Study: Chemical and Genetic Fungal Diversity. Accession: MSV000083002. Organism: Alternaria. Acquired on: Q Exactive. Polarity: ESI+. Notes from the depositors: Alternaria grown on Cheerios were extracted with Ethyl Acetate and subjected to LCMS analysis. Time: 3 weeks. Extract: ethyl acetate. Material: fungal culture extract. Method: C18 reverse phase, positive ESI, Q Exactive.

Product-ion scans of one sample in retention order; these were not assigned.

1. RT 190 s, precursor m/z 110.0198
ms2 = [(53.039,27),(55.055,24),(65.039,21),(67.054,88),(72.937,17),(77.999,84),(81.070,35),(82.065,43),(83.049,25),(87.004,1000),(92.049,50),(93.070,21),(96.009,120),(110.020,29)]

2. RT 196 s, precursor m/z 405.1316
ms2 = [(121.065,33),(151.039,43),(197.047,34),(215.058,42),(222.042,35),(240.053,152),(258.064,1000),(259.068,55),(276.075,270),(281.080,92),(348.088,119),(349.096,211),(362.105,174),(363.112,154)]

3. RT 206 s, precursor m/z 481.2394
ms2 = [(86.096,27),(141.052,94),(292.164,40),(301.177,298),(302.180,36),(345.166,38),(363.176,65),(377.193,31),(419.192,25),(419.239,548),(420.243,67),(433.219,47),(463.232,62),(481.240,1000)]

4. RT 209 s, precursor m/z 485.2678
ms2 = [(151.072,77),(163.072,47),(165.088,525),(166.093,20),(177.088,42),(195.098,1000),(196.102,41),(207.098,46),(227.124,237),(239.124,42),(243.064,43),(389.190,21),(424.132,67),(460.153,30)]

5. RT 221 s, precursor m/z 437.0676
ms2 = [(86.096,12),(89.005,12),(120.080,39),(259.076,21),(287.070,861),(288.074,148),(289.084,28),(299.069,445),(300.073,58),(315.064,846),(316.072,1000),(317.077,184),(419.205,27),(437.068,254)]

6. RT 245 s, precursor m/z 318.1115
ms2 = [(168.101,34),(211.063,22),(229.074,26),(236.058,36),(254.069,128),(272.080,1000),(273.083,68),(277.084,23),(290.090,284),(291.094,21),(295.095,121),(296.099,12),(313.106,15)]

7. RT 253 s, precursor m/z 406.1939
ms2 = [(86.060,74),(86.096,41),(107.085,34),(293.110,1000),(294.114,77),(303.031,65),(303.082,39),(315.133,62),(328.063,91),(357.130,99),(375.140,357),(388.083,114),(389.195,172),(406.192,982)]

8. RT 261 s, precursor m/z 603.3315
ms2 = [(163.072,234),(177.088,855),(195.099,121),(207.098,1000),(225.109,102),(239.124,141),(283.151,536),(291.065,150),(301.161,170),(420.097,121),(511.033,389),(567.096,512),(568.099,130),(585.104,118)]

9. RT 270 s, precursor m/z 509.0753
ms2 = [(330.988,43),(331.996,44),(347.991,134),(348.999,48),(383.008,62),(388.023,34),(396.997,101),(409.994,41),(414.002,41),(425.019,31),(452.004,59),(453.013,815),(454.016,97),(509.075,1000)]

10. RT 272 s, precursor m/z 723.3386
ms2 = [(237.079,423),(255.090,225),(260.095,50),(263.131,55),(359.115,458),(377.126,1000),(378.129,107),(400.142,175),(403.174,150),(421.188,112),(443.245,129),(583.292,402),(584.295,85),(723.339,972)]

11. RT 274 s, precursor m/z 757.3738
ms2 = [(163.036,24),(203.104,60),(211.084,12),(343.150,196),(344.154,23),(401.193,43),(419.203,13),(437.214,1000),(438.217,170)]

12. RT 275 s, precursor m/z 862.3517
ms2 = [(309.090,18),(334.995,19),(336.003,131),(345.016,51),(350.054,20),(374.055,40),(391.059,21),(392.065,893),(393.068,93),(419.089,18),(448.128,1000),(449.131,125),(622.194,23),(665.249,25)]

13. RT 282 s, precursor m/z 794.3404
ms2 = [(228.059,132),(230.075,352),(258.069,512),(307.013,271),(335.008,156),(336.004,138),(370.121,270),(391.070,496),(392.067,1000),(400.132,105),(439.231,110),(448.128,593),(597.237,922),(598.240,216)]

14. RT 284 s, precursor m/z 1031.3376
ms2 = [(190.976,60),(208.002,117),(232.986,208),(273.017,105),(293.007,154),(300.028,76),(333.038,116),(360.049,207),(420.070,607),(421.073,42),(460.101,145),(547.133,1000),(548.137,95),(588.159,60)]

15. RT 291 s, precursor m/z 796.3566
ms2 = [(262.101,114),(307.013,120),(336.004,135),(391.070,286),(392.067,1000),(393.069,131),(402.148,136),(429.195,128),(448.128,612),(449.131,109),(459.205,470),(460.208,92),(599.252,656),(600.255,155)]

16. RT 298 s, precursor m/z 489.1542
ms2 = [(180.101,20),(278.981,36),(293.992,19),(334.995,35),(336.003,203),(345.015,100),(350.054,39),(374.055,59),(391.056,30),(392.065,1000),(393.068,117),(419.089,20),(448.127,747),(449.130,105)]

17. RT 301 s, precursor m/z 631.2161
ms2 = [(278.982,35),(334.995,43),(336.003,141),(336.040,35),(345.016,93),(360.040,54),(378.050,1000),(379.052,95),(392.065,647),(393.068,64),(434.112,952),(435.115,114),(448.128,436),(449.130,57)]

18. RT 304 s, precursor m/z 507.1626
ms2 = [(83.051,48),(111.046,113),(193.046,27),(253.067,99),(334.995,28),(336.003,171),(345.015,88),(374.054,49),(380.130,284),(391.057,37),(392.065,1000),(393.068,123),(448.128,811),(449.131,109)]

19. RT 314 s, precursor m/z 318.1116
ms2 = [(211.064,21),(229.074,29),(236.057,38),(254.069,118),(272.080,1000),(273.083,59),(277.085,64),(278.050,22),(290.090,288),(291.093,17),(295.096,242),(296.099,19),(313.106,29),(318.113,38)]

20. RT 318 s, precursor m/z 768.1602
ms2 = [(392.065,42),(438.089,50),(448.128,37),(466.021,30),(467.028,440),(468.031,63),(494.049,23),(523.091,1000),(524.094,167),(565.101,260),(566.105,45),(583.111,29),(682.160,27),(724.171,32)]

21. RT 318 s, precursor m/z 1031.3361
ms2 = [(208.002,64),(232.986,37),(250.013,47),(273.017,36),(282.018,36),(300.028,115),(333.038,48),(342.038,66),(360.049,339),(378.060,40),(393.059,47),(420.070,429),(547.133,1000),(548.137,92)]

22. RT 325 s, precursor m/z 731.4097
ms2 = [(163.036,141),(229.156,178),(230.159,17),(245.150,251),(246.154,18),(316.072,24),(369.202,634),(370.206,97),(384.184,16),(385.197,1000),(386.201,126),(403.184,18),(419.174,67),(523.092,19)]

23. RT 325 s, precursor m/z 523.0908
ms2 = [(345.004,48),(346.012,44),(362.007,141),(363.014,53),(397.024,45),(402.038,23),(411.013,82),(424.010,31),(428.018,49),(439.033,25),(466.020,61),(467.028,625),(468.031,71),(523.091,1000)]

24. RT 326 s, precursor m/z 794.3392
ms2 = [(307.013,240),(335.008,153),(363.075,70),(391.070,486),(392.070,193),(409.081,50),(432.096,73),(448.127,93),(467.028,52),(523.091,117),(579.226,86),(597.237,409),(598.054,1000),(598.238,101)]

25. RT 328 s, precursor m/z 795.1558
ms2 = [(307.013,123),(335.008,79),(336.004,79),(391.070,242),(392.066,554),(393.068,92),(448.128,440),(449.130,109),(523.091,131),(579.226,57),(597.237,144),(598.054,1000),(598.236,54),(599.057,209)]

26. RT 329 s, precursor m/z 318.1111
ms2 = [(121.065,25),(211.063,21),(229.074,35),(236.057,40),(254.069,117),(272.080,1000),(273.083,51),(275.070,22),(277.085,69),(290.090,293),(295.096,284),(296.099,22),(313.106,33),(318.113,48)]

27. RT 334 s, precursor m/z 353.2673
ms2 = [(57.034,337),(67.054,383),(71.085,968),(81.070,639),(93.070,242),(95.085,650),(99.080,1000),(109.101,411),(113.096,219),(273.075,600),(326.075,235),(335.258,373),(347.042,303),(353.270,508)]

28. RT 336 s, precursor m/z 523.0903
ms2 = [(345.004,47),(346.012,41),(362.007,132),(363.014,48),(397.023,45),(402.038,28),(411.013,74),(424.010,28),(428.017,42),(466.020,60),(467.028,629),(468.031,74),(505.105,38),(523.091,1000)]

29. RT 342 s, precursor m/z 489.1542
ms2 = [(180.101,20),(278.981,38),(280.049,19),(293.992,19),(334.994,34),(336.003,222),(345.015,103),(350.054,44),(374.055,60),(392.065,1000),(393.068,113),(419.089,21),(448.127,683),(449.130,92)]

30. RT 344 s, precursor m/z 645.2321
ms2 = [(278.982,17),(280.049,11),(334.995,24),(336.003,151),(345.015,66),(350.054,24),(363.025,10),(374.055,48),(391.063,13),(392.065,941),(393.068,92),(419.088,16),(448.128,1000),(449.131,139)]

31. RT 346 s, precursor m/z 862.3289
ms2 = [(119.085,105),(212.971,31),(230.982,37),(311.044,225),(336.003,149),(337.060,32),(345.016,58),(374.055,41),(392.065,1000),(393.068,108),(397.081,36),(448.128,839),(449.131,107),(531.154,34)]

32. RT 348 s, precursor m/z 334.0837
ms2 = [(121.101,31),(158.974,96),(176.984,60),(252.030,74),(270.042,653),(271.044,43),(288.052,742),(289.054,68),(292.990,30),(293.057,1000),(293.992,51),(294.060,90),(311.068,233),(334.083,414)]

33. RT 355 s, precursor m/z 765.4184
ms2 = [(212.971,280),(230.982,373),(286.060,540),(287.042,195),(310.059,177),(311.068,530),(312.076,715),(336.003,139),(341.078,174),(392.065,1000),(448.128,754),(507.263,195),(508.270,170),(568.315,497)]

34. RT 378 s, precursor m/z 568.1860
ms2 = [(121.065,312),(334.995,20),(336.003,158),(345.015,65),(350.055,25),(374.054,52),(391.058,49),(392.065,1000),(393.068,103),(419.090,55),(448.128,515),(449.129,57),(528.191,229),(568.184,105)]

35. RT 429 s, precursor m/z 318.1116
ms2 = [(60.045,39),(121.064,473),(198.112,69),(229.075,33),(236.057,47),(254.069,119),(272.080,1000),(273.083,69),(277.085,68),(290.090,348),(295.096,387),(296.100,31),(313.106,50),(318.112,87)]

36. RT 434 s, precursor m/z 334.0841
ms2 = [(71.085,33),(158.973,104),(176.984,45),(252.031,68),(257.080,35),(270.042,619),(271.045,51),(287.055,62),(288.052,705),(289.054,64),(293.057,1000),(294.060,93),(311.068,244),(334.084,473)]

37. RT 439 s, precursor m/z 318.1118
ms2 = [(60.044,40),(89.060,40),(121.065,505),(198.112,65),(229.074,34),(236.058,43),(254.069,116),(272.080,1000),(273.083,57),(277.085,74),(290.090,299),(295.096,353),(313.105,49),(318.112,99)]

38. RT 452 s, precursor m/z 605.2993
ms2 = [(212.971,503),(226.951,290),(230.982,596),(253.998,264),(256.998,165),(270.042,315),(288.052,380),(310.060,527),(312.051,228),(313.060,1000),(325.060,564),(334.158,446),(343.070,158),(605.299,166)]

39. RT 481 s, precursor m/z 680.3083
ms2 = [(270.041,96),(336.075,101),(364.071,138),(412.156,353),(421.140,144),(438.143,204),(440.188,129),(442.203,96),(465.130,1000),(466.133,119),(609.259,683),(610.262,124),(637.291,197),(680.308,255)]

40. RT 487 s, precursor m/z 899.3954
ms2 = [(364.071,122),(412.156,414),(421.141,137),(438.143,239),(440.188,125),(442.203,118),(465.130,964),(466.133,121),(609.260,1000),(610.263,209),(637.291,302),(680.309,712),(681.312,162),(899.390,112)]

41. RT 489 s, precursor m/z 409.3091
ms2 = [(57.070,183),(69.070,811),(71.049,670),(81.070,160),(83.085,242),(89.059,129),(95.085,204),(123.117,121),(173.096,122),(189.091,125),(211.147,157),(265.158,140),(269.191,160),(409.312,1000)]

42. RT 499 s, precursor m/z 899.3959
ms2 = [(364.070,129),(412.156,401),(421.141,133),(438.143,255),(440.188,144),(442.203,98),(465.130,963),(466.133,138),(609.260,1000),(610.262,193),(637.291,285),(680.309,672),(681.311,153),(899.394,119)]

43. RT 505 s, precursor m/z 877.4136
ms2 = [(364.070,310),(392.065,591),(412.156,326),(438.143,644),(448.127,719),(465.130,967),(483.205,299),(607.244,192),(609.259,837),(610.262,210),(637.291,240),(662.299,385),(680.309,1000),(681.311,263)]

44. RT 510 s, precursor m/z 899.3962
ms2 = [(364.071,110),(412.156,386),(421.141,126),(438.143,224),(440.188,126),(442.203,108),(465.131,935),(466.134,124),(609.260,1000),(610.263,195),(637.291,278),(680.309,752),(681.312,175),(899.389,131)]

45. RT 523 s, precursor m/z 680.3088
ms2 = [(270.042,101),(364.071,129),(412.156,385),(421.141,130),(438.143,188),(440.188,120),(442.203,106),(447.118,102),(465.130,1000),(466.133,120),(609.260,636),(610.262,126),(637.291,203),(680.309,225)]

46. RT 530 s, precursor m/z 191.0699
ms2 = [(174.055,127),(191.070,1000)]

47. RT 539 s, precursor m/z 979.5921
ms2 = [(185.042,9),(203.052,18),(259.078,18),(306.278,29),(347.094,27),(365.104,58),(421.130,33),(537.302,379),(538.305,56),(699.352,477),(700.356,89),(817.540,56),(818.543,14),(979.592,1000)]

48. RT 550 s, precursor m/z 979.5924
ms2 = [(95.085,15),(306.278,63),(337.272,14),(339.288,22),(347.094,25),(537.302,339),(538.305,46),(685.373,37),(697.336,21),(699.353,481),(700.356,83),(817.540,57),(818.543,15),(979.592,1000)]

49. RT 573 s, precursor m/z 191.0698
ms2 = [(174.054,110),(191.070,1000)]

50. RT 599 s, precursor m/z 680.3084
ms2 = [(270.042,101),(288.052,88),(336.075,92),(364.071,123),(412.156,341),(421.141,133),(438.143,187),(440.187,104),(465.130,1000),(466.134,150),(609.259,677),(610.263,166),(637.290,220),(680.309,286)]

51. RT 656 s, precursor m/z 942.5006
ms2 = [(67.054,720),(81.070,869),(93.070,563),(95.085,1000),(109.101,708),(121.101,599),(161.132,499),(277.215,673),(335.220,518),(412.157,852),(484.213,931),(629.471,550),(685.471,680),(839.426,947)]

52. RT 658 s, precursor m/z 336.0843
ms2 = [(169.974,52),(187.985,99),(211.001,94),(215.980,53),(229.959,1000),(230.962,18),(233.990,172),(238.995,355),(257.006,97),(280.022,124),(290.053,47),(295.058,142),(313.068,277),(336.084,304)]

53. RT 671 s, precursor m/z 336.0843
ms2 = [(81.070,48),(169.974,52),(187.985,100),(211.001,71),(229.959,1000),(233.990,130),(238.996,309),(254.032,45),(257.006,118),(280.022,87),(290.052,58),(295.059,98),(313.069,261),(336.085,233)]

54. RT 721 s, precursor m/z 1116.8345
ms2 = [(81.068,84),(95.083,73),(220.094,350),(319.223,173),(321.239,112),(637.477,123),(638.480,93),(639.491,238),(640.496,48),(917.715,58),(918.719,347),(919.730,1000),(920.734,236),(1116.835,693)]

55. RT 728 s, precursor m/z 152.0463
ms2 = [(69.993,33),(78.999,70),(79.996,18),(88.004,412),(89.002,103),(91.008,44),(100.014,39),(111.020,1000),(112.017,254),(115.963,140),(117.959,37),(133.974,14),(138.979,40),(139.987,15)]

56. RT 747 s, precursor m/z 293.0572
ms2 = [(158.974,43),(201.090,81),(211.075,45),(213.090,53),(229.085,243),(231.101,45),(239.069,66),(242.890,34),(257.080,1000),(258.083,76),(270.041,96),(275.091,348),(288.052,138),(293.058,73)]

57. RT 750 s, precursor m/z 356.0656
ms2 = [(168.919,96),(186.930,40),(212.971,186),(226.950,277),(230.982,84),(235.987,133),(240.966,239),(253.998,1000),(255.000,54),(272.008,514),(295.023,70),(309.900,53),(328.070,904),(329.073,82)]
